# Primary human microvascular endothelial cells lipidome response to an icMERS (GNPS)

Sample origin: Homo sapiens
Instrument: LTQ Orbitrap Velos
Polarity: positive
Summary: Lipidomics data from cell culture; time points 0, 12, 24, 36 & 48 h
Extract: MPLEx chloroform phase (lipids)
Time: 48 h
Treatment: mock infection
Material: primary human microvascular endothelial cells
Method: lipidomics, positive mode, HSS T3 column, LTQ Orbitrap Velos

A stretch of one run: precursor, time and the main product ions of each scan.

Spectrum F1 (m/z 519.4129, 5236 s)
Product m/z:
251.318 255.189 389.349 392.930 404.370 431.526 445.317 448.434 459.691 461.137 474.476 501.570 502.508 503.373
abundance:
22 27 27 23 34 23 36 26 34 28 22 100 63 23

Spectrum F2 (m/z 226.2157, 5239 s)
Product m/z:
58.043 86.115 100.098 138.158 141.995 153.077 169.169 180.187 181.224 185.043 192.235 193.239 198.036 209.170
abundance:
39 67 70 11 14 6 100 72 8 31 11 39 8 78

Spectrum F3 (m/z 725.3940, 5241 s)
Product m/z:
333.381 339.975 351.388 361.389 362.218 364.292 365.208 469.403 608.763 627.670 666.506 706.777 707.810 708.581
abundance:
19 17 57 22 15 17 32 8 100 16 93 17 49 42

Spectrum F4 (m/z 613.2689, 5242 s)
Product m/z:
239.280 269.080 340.087 355.135 356.189 357.095 464.928 470.308 554.723 557.254 578.408 594.880 596.083 597.311
abundance:
38 3 20 4 7 8 3 3 4 3 4 13 100 3

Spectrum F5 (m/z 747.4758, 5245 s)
Product m/z:
184.129 301.210 469.359 606.756 704.318 729.590 730.617
abundance:
3 17 100 11 6 2 6

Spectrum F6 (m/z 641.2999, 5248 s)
Product m/z:
249.283 267.305 339.989 509.414 524.613 556.184 566.605 567.375 569.401 608.589 621.541 622.405 623.723 624.423
abundance:
4 73 32 3 11 4 3 3 3 3 7 5 45 100

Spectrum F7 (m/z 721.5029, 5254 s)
Product m/z:
184.169 261.201 499.751 528.604 591.544 595.477 596.519 597.775 636.707 661.682 703.500 704.523 705.534 712.568
abundance:
24 10 9 9 11 61 18 9 13 35 24 27 100 16

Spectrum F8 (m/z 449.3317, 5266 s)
Product m/z:
85.063 139.105 142.115 149.058 149.989 289.245 290.222 291.223 307.281 308.192 309.246 391.437 393.244 431.434
abundance:
35 5 61 5 5 49 96 100 10 30 29 5 7 18

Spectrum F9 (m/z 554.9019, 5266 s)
Product m/z:
110.955 122.119 178.134 239.139 255.733 262.927 296.330 297.334 298.337 397.973 470.181 482.296 536.601 537.619
abundance:
10 10 11 11 10 11 33 100 57 13 11 10 40 10

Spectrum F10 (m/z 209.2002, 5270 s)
Product m/z:
149.014 167.049 182.204 191.017
abundance:
100 50 7 69

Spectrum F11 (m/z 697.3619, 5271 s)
Product m/z:
305.367 311.212 323.371 340.002 552.575 566.776 573.609 580.791 599.504 637.562 639.373 678.604 680.166 680.799
abundance:
23 9 84 38 7 3 6 17 6 4 9 11 100 5

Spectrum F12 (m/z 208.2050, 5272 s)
Product m/z:
100.111 208.205
abundance:
1 100

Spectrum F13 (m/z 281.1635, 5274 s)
Product m/z:
103.959 110.114 131.029 149.023 150.026 151.028 152.849 178.084
abundance:
19 22 21 93 98 100 21 24

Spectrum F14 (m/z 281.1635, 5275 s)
Product m/z:
149.093 150.050 151.051 179.124 191.167 205.064 206.087 207.104 239.204 245.216 263.171 264.204 281.160
abundance:
6 12 16 3 2 19 41 100 3 4 11 9 10

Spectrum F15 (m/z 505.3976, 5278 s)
Product m/z:
308.938 317.361 319.360 350.202 370.985 403.462 445.449 447.405 451.387 478.428 487.368 488.359 495.797 496.971
abundance:
28 25 36 20 26 21 23 31 21 26 96 60 23 100

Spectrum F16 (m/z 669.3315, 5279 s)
Product m/z:
223.123 277.262 294.015 295.284 311.340 340.107 436.217 522.705 524.731 550.997 552.615 650.850 651.784 652.397
abundance:
5 24 5 100 10 27 7 5 3 3 31 14 52 91

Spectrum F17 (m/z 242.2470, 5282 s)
Product m/z:
95.123 126.039 143.126 156.137 166.052 182.094 183.062 184.160 197.236 198.052 200.179 210.220 224.177 225.204
abundance:
2 3 16 7 4 37 11 100 10 3 16 2 50 12

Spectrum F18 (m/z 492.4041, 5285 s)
Product m/z:
135.083 167.991 271.241 307.192 329.705 341.333 380.233 408.158 432.391 447.420 460.357 474.546 475.563 484.115
abundance:
22 11 14 15 11 10 12 13 15 69 13 100 56 38

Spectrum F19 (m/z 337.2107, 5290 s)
Product m/z:
111.090 236.212 239.082 245.302 263.004 274.821 277.085 279.271 281.123 300.096 301.256 319.102 320.248 321.094
abundance:
10 10 17 11 22 12 44 11 20 26 10 100 11 13

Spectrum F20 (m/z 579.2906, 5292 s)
Product m/z:
296.255 301.126 324.350 562.649
abundance:
2 100 2 19

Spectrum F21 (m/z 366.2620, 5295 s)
Product m/z:
112.926 153.935 166.101 197.058 258.832 264.054 356.105 366.260
abundance:
42 40 57 100 41 40 49 85

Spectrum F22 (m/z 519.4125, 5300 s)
Product m/z:
170.175 239.191 307.276 346.187 357.207 360.692 400.378 417.660 460.149 461.393 477.482 483.425 501.512 502.427
abundance:
18 13 17 15 34 14 18 15 23 17 14 13 100 18

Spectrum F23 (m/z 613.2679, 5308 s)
Product m/z:
197.222 239.254 339.913 355.159 357.059 358.211 379.325 470.332 523.745 528.261 553.527 555.313 594.877 596.212
abundance:
4 37 12 7 5 13 3 5 4 8 3 8 5 100

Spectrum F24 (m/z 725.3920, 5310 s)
Product m/z:
340.128 351.371 362.429 364.372 365.329 491.562 594.704 608.795 627.606 666.616 667.859 706.917 707.855 708.587
abundance:
15 57 10 14 8 5 8 100 16 59 7 23 26 44

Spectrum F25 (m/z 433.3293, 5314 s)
Product m/z:
127.083 148.998 247.238 261.288 275.092 289.152 293.208 307.238 321.033 323.034 375.401 376.289 377.433 416.417
abundance:
68 16 2 2 100 83 26 16 8 7 4 2 2 5

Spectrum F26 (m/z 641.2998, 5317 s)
Product m/z:
137.179 249.305 267.300 283.344 339.988 471.254 496.085 524.702 567.404 581.458 583.263 622.603 624.267
abundance:
2 4 44 3 18 2 2 11 3 5 3 8 100

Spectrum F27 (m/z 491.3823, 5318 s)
Product m/z:
270.306 307.332 319.188 379.325 402.087 408.349 431.401 434.052 435.313 442.885 450.240 473.487 474.443 483.504
abundance:
21 16 14 14 21 13 28 17 14 16 14 100 33 18

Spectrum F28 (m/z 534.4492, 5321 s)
Product m/z:
95.934 254.229 288.908 304.899 334.727 336.369 347.922 415.859 473.967 474.870 475.869 488.775 492.887 511.736
abundance:
9 11 26 9 10 11 20 30 9 100 22 9 10 9

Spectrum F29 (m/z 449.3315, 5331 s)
Product m/z:
100.118 141.149 142.177 149.069 150.099 151.113 289.216 290.188 291.158 308.233 309.268 376.338 389.341 393.313
abundance:
12 86 59 7 6 3 29 68 100 23 21 6 6 5

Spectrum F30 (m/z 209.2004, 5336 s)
Product m/z:
139.173 149.045 166.979 191.047
abundance:
10 100 52 83

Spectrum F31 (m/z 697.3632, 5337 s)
Product m/z:
305.362 309.351 311.380 323.311 340.004 426.354 566.574 573.762 580.709 637.469 638.787 639.952 679.378 680.364
abundance:
18 4 17 100 21 5 4 5 19 5 5 5 22 90

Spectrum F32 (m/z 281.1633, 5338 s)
Product m/z:
123.080 149.023 150.026 151.028 181.050 212.753 281.159
abundance:
19 61 100 90 19 16 37

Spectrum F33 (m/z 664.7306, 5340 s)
Product m/z:
352.378 551.441 552.341 607.411 608.397 609.438 646.704 647.730
abundance:
10 5 11 13 100 8 35 37

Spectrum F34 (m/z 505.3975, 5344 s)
Product m/z:
217.197 282.279 370.410 416.873 420.120 420.906 432.433 447.254 469.439 470.559 487.514 488.425 489.071 497.098
abundance:
29 27 21 23 28 41 20 52 42 22 40 21 24 100

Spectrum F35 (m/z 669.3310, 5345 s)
Product m/z:
295.272 311.325 340.064 436.093 545.642 552.723 584.388 650.841 652.208 652.872
abundance:
66 6 26 4 2 25 2 12 100 2

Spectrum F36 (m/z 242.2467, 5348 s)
Product m/z:
114.114 156.176 168.189 169.206 180.221 182.058 183.016 184.167 199.175 199.969 200.779 206.246 224.194 225.124
abundance:
8 27 4 16 6 67 20 100 5 10 3 5 11 23

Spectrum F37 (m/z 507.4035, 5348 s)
Product m/z:
110.881 129.854 151.116 167.994 168.018 191.107 210.180 269.940 297.306 327.195 372.963 375.336 439.937
abundance:
44 39 42 50 42 100 37 37 44 45 44 50 38

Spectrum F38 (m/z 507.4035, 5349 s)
Product m/z:
271.145 293.299 325.210 371.248 376.210 395.248 422.429 423.417 425.245 447.125 448.216 477.463 489.506 490.375
abundance:
23 23 30 24 27 57 44 26 47 52 58 25 100 41

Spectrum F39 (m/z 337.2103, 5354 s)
Product m/z:
149.110 155.170 179.207 197.234 201.030 209.074 225.002 233.942 249.093 252.211 266.316 295.261 319.264 320.349
abundance:
7 8 13 8 15 14 7 6 7 9 11 12 100 23

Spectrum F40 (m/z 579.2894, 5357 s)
Product m/z:
301.116 324.374 561.311 562.635 571.123
abundance:
100 3 2 23 3

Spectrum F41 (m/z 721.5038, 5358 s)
Product m/z:
311.033 347.427 423.366 459.521 575.491 595.441 597.595 636.028 661.732 664.073 677.289 703.720 704.522 705.549
abundance:
9 10 9 9 9 58 14 10 47 9 12 15 20 100

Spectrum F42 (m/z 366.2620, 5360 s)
Product m/z:
123.945 135.834 145.838 148.823 197.059 283.735
abundance:
31 40 36 36 100 37

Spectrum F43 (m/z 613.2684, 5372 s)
Product m/z:
239.193 262.245 313.315 339.970 355.317 356.206 357.122 358.062 525.356 553.290 555.398 594.415 595.442 596.307
abundance:
39 3 3 21 4 6 11 6 3 5 4 15 24 100

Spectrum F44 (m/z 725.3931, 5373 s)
Product m/z:
340.080 351.433 364.412 580.839 582.002 591.499 594.708 608.693 627.587 666.559 706.909 707.686 708.490 717.308
abundance:
9 65 20 10 5 4 7 100 18 52 4 15 35 19

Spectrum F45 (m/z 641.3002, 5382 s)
Product m/z:
249.102 267.253 340.015 351.283 389.317 399.352 510.784 524.700 557.111 578.860 581.281 583.443 622.832 624.147
abundance:
2 35 24 2 2 3 3 9 3 4 5 3 8 100

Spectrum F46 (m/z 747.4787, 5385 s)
Product m/z:
184.195 301.262 469.348 469.997 606.649 730.840
abundance:
4 18 100 3 15 5

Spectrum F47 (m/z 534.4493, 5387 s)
Product m/z:
288.909 296.328 300.907 304.906 317.908 347.918 406.865 415.858 437.120 440.740 467.880 474.871 475.865 492.881
abundance:
17 11 11 12 12 18 8 26 8 8 8 100 21 23

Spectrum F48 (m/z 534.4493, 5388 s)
Product m/z:
254.221 296.319 309.140 362.939 415.886 443.258 447.310 474.295 475.057 476.051 516.447 517.341 518.385 532.109
abundance:
14 24 11 15 34 12 11 32 25 24 75 100 47 12

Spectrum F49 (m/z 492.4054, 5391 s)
Product m/z:
210.107 261.193 270.293 366.364 375.109 378.457 408.066 432.158 433.133 434.313 447.379 474.359 475.201 483.751
abundance:
31 29 48 26 25 24 34 48 70 55 100 86 59 41

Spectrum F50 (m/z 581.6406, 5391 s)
Product m/z:
268.299 296.330 297.334 324.361 325.364 352.393 353.393 562.626 563.630 581.640
abundance:
2 5 1 5 2 2 1 5 4 100

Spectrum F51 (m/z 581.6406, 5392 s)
Product m/z:
302.217 303.312 312.341 525.154 562.729 563.676 564.747
abundance:
18 25 21 51 100 100 62

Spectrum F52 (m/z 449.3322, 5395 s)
Product m/z:
85.086 99.133 100.114 141.087 142.117 149.087 289.102 290.175 291.159 307.258 308.181 309.217 431.284 432.364
abundance:
40 32 13 100 64 6 44 85 71 9 30 36 24 6

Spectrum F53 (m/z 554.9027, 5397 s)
Product m/z:
185.052 251.178 296.330 297.334 298.337 301.334 360.106 366.994 513.856 536.602
abundance:
7 8 49 100 67 9 7 8 9 41

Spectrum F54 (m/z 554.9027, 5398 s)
Product m/z:
273.237 314.255 449.696 469.665 470.410 492.266 495.394 496.336 497.441 524.561 536.556 537.863 538.513 539.293
abundance:
3 2 2 12 24 2 7 3 4 3 8 100 6 3

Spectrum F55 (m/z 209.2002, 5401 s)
Product m/z:
149.073 153.127 167.016 191.102
abundance:
100 2 53 81

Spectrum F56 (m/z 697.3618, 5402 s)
Product m/z:
311.325 340.052 527.460 552.570 573.588 580.758 594.609 599.693 612.402 638.654 678.142 678.814 679.775 680.418
abundance:
20 37 7 9 8 41 6 10 13 7 10 9 37 100

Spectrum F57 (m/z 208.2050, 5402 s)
Product m/z:
100.112 208.205
abundance:
1 100

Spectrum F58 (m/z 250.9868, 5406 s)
Product m/z:
120.965 123.888 176.051 223.976 224.795 241.987 250.987
abundance:
1 1 4 20 2 68 100

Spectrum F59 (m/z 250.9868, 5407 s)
Product m/z:
117.106 123.148 134.171 149.076 166.062 167.209 177.163 181.189 191.208 192.091 205.176 208.910 232.011 233.197
abundance:
20 7 7 5 6 4 7 5 18 6 4 4 6 100
